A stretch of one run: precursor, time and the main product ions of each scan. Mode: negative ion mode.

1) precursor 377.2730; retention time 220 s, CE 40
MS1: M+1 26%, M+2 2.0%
301.8027 999, 226.9477 561, 113.0706 556, 264.2000 533, 191.0961 518

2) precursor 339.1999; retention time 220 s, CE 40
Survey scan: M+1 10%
339.1999 999, 183.0115 370, 301.7930 117

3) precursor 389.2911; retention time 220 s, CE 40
59.0128 999, 301.8016 588, 301.7659 351, 215.8898 301, 261.8836 261, 92.9071 243

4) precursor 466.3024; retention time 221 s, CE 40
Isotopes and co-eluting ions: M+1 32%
61.9872 999, 101.2920 318, 255.0322 310, 246.8790 309, 86.4186 305, 63.2455 300, 77.6349 284

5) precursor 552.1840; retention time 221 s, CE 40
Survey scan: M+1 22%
227.2010 999, 552.1812 405, 368.2868 99, 79.9190 83

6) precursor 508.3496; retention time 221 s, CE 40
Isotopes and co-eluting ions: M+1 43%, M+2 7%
61.9871 999, 301.7902 291, 153.0833 191, 387.0060 181, 51.9108 177

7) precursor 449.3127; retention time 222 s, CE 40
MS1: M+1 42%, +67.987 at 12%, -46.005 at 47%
59.0127 999, 217.0035 925, 172.8401 872, 447.3543 852, 174.0186 823, 56.0100 810

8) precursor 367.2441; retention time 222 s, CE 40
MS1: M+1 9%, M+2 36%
301.7875 999, 148.1524 631, 202.9883 623

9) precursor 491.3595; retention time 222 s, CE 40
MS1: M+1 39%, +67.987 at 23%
301.7973 999, 188.8518 540, 224.8270 527, 410.9244 450, 69.9304 416, 329.2886 414, 376.8089 412

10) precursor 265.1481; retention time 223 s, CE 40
96.9589 999, 265.1482 813, 177.3706 50, 147.9509 47, 54.2961 44, 96.5797 43, 105.3320 42

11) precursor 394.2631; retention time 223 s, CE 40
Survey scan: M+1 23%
61.9871 999, 301.7887 282, 59.0128 254, 124.1211 166, 329.0699 131

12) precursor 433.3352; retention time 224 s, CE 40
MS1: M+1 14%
59.0128 999, 301.7693 550, 301.8087 490, 183.4403 291, 51.8027 285, 55.7000 266, 115.4016 260, 99.6290 254

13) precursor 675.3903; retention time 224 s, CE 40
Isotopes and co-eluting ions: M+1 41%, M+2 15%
61.9871 999, 301.7925 208, 338.9176 111, 386.3756 111, 235.1186 107

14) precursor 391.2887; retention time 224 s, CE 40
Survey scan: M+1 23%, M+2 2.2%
59.0126 999, 301.7770 23, 331.2675 22

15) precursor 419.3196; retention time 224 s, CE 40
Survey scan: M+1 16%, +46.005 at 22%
59.0126 999, 213.9190 337, 297.8967 325, 301.8094 323, 62.9036 304, 56.0578 301

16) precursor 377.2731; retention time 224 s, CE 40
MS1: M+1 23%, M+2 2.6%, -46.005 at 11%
301.7806 999, 301.8150 662, 77.6402 493, 55.7087 487, 116.2482 473, 220.3707 449, 79.3819 416, 56.3895 413, 53.4784 385

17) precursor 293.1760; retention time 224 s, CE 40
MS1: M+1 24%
221.1544 999, 293.1776 733, 236.1050 705, 193.1588 661, 220.1467 597, 96.9591 383, 136.0888 260, 192.1156 249, 249.1868 237, 274.8813 121, 79.9561 86, 60.0618 85, 270.1628 80, 212.0235 79, 166.9322 74

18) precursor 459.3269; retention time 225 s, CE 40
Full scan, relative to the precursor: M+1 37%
459.3271 999, 301.7790 46, 97.9643 44, 51.0360 42

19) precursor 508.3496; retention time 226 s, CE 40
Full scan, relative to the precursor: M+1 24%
61.9870 999, 73.0055 161, 301.8577 151, 77.0946 146

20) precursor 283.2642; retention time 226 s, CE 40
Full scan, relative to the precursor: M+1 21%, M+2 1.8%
283.2643 999, 283.1880 7, 283.3369 6, 283.1749 5

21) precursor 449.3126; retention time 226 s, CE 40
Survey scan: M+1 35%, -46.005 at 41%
301.8027 999, 71.0343 559, 85.0643 528, 112.9659 497

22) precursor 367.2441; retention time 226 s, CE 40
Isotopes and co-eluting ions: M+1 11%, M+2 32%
301.7923 999, 202.9873 588, 61.9873 344, 174.1661 341, 163.0810 329

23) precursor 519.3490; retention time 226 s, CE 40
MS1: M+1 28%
301.7929 999, 459.3268 597, 112.8746 332, 311.8565 305, 120.1432 283, 283.2333 281

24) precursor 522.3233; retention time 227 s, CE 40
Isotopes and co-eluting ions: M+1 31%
61.9872 999, 333.0653 318, 442.9458 312, 121.1243 290, 358.9567 280, 59.9624 270

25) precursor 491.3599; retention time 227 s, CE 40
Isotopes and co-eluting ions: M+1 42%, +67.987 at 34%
301.7872 999, 103.7671 450, 63.3569 436, 210.1057 393, 57.3899 392, 114.3404 390, 116.3406 390, 134.7503 375, 59.3201 367, 108.7719 367, 233.6766 362, 163.0559 353

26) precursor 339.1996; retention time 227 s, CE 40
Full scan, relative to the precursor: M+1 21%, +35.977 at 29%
339.1995 999, 183.0112 401, 301.7947 121, 125.8979 91, 118.8370 82, 310.2888 81

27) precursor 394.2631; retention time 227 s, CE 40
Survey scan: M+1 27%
61.9870 999, 301.8008 160, 378.1138 151, 378.1785 150, 90.0992 145, 59.0128 144

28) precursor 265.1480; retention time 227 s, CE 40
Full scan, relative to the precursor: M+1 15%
96.9590 999, 265.1480 811, 160.8344 55, 101.1313 47

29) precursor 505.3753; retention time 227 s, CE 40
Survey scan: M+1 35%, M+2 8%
59.0126 999, 459.3283 182, 301.8030 154, 445.3515 70, 448.6964 56, 95.0414 53, 82.1106 50, 55.9742 48

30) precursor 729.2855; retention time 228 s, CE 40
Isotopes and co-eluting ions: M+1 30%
61.9872 999, 301.7763 404, 344.4228 178, 192.9104 156, 240.9324 139, 500.6711 136, 75.0898 135

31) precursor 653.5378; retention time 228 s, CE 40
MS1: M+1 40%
59.0128 999, 301.7912 424, 204.8261 371, 394.9114 303, 138.1448 302, 67.9975 296, 474.7183 294

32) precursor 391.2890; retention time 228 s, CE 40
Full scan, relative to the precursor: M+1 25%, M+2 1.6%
59.0126 999, 301.8005 22, 331.2691 21

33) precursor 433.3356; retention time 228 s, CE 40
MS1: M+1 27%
59.0127 999, 301.7842 458, 382.3579 320, 296.7950 316, 263.7769 304

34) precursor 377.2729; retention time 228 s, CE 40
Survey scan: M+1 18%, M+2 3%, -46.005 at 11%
301.8087 999, 215.9169 519, 143.9413 473, 70.9739 464

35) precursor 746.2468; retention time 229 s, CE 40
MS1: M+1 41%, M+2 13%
311.2958 999, 636.2788 959, 301.7965 152, 61.9870 94, 215.8957 81, 191.8876 79, 81.9507 74, 118.9229 66

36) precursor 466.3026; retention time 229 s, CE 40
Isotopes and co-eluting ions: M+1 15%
61.9871 999, 301.7807 784, 332.1555 365, 142.9161 351

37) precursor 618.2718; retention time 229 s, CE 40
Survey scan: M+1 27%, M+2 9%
68.9943 999, 112.9847 891, 61.9871 351, 441.9062 216, 82.9602 196, 437.4656 185

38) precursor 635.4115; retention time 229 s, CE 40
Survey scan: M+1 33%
149.0963 999, 635.4083 680, 311.2020 479, 61.9872 184, 375.2173 156, 551.9459 147, 131.0813 139, 138.8891 136, 92.9207 128, 69.0222 127, 85.8891 124, 68.0246 124

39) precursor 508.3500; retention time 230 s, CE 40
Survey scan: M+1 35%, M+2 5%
61.9871 999, 301.8053 268, 301.7747 171, 156.9953 165, 482.1124 160, 291.0077 145

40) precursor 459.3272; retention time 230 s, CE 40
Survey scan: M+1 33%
459.3269 999, 403.2641 67, 301.7881 33, 51.0360 29, 51.0382 25, 297.1967 19

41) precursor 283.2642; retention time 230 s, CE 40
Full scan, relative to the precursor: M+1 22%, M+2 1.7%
283.2641 999, 283.3372 8, 283.1668 7

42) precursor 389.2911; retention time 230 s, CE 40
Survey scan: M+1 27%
59.0126 999, 301.7914 323, 205.1402 243, 374.8535 216

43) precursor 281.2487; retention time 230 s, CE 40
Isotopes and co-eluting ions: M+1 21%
281.2485 999, 70.3108 11

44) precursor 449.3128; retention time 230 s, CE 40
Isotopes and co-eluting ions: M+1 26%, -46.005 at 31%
301.7830 999, 192.1788 260, 235.1284 253, 123.0428 216, 192.0898 216

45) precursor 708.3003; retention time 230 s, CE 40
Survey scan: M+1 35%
307.2994 999, 301.8065 488, 301.7711 389, 369.3015 349, 351.2902 299, 177.0985 265, 214.8103 251, 61.9872 219, 322.8187 212, 473.8195 201, 219.8792 197

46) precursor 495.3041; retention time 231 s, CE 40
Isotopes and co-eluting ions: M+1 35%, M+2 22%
459.3269 999, 335.3737 400, 56.9440 393, 54.9624 385, 70.0577 383, 172.8156 378

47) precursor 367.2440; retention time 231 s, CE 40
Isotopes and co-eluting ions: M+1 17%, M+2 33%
301.7808 999, 301.8161 672, 232.1740 398, 59.0129 369

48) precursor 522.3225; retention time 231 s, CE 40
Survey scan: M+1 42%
61.9871 999, 301.7845 258, 360.4242 175, 301.8180 157, 253.9792 143, 59.0572 120

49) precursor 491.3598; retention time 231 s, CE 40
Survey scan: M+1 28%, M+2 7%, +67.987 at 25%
301.8052 999, 104.9905 803, 301.7732 746, 372.8548 742, 447.8100 628

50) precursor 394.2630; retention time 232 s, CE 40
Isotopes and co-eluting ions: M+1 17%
61.9870 999, 272.9896 217, 381.9493 208, 176.1649 204

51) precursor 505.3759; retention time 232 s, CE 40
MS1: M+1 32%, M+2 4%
59.0125 999, 301.8028 90, 445.3522 86, 182.9779 57, 490.1155 55, 359.0302 48, 372.2566 48

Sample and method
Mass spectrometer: Thermo Q Exactive HF hybrid Orbitrap
Sample: run type: blank
Data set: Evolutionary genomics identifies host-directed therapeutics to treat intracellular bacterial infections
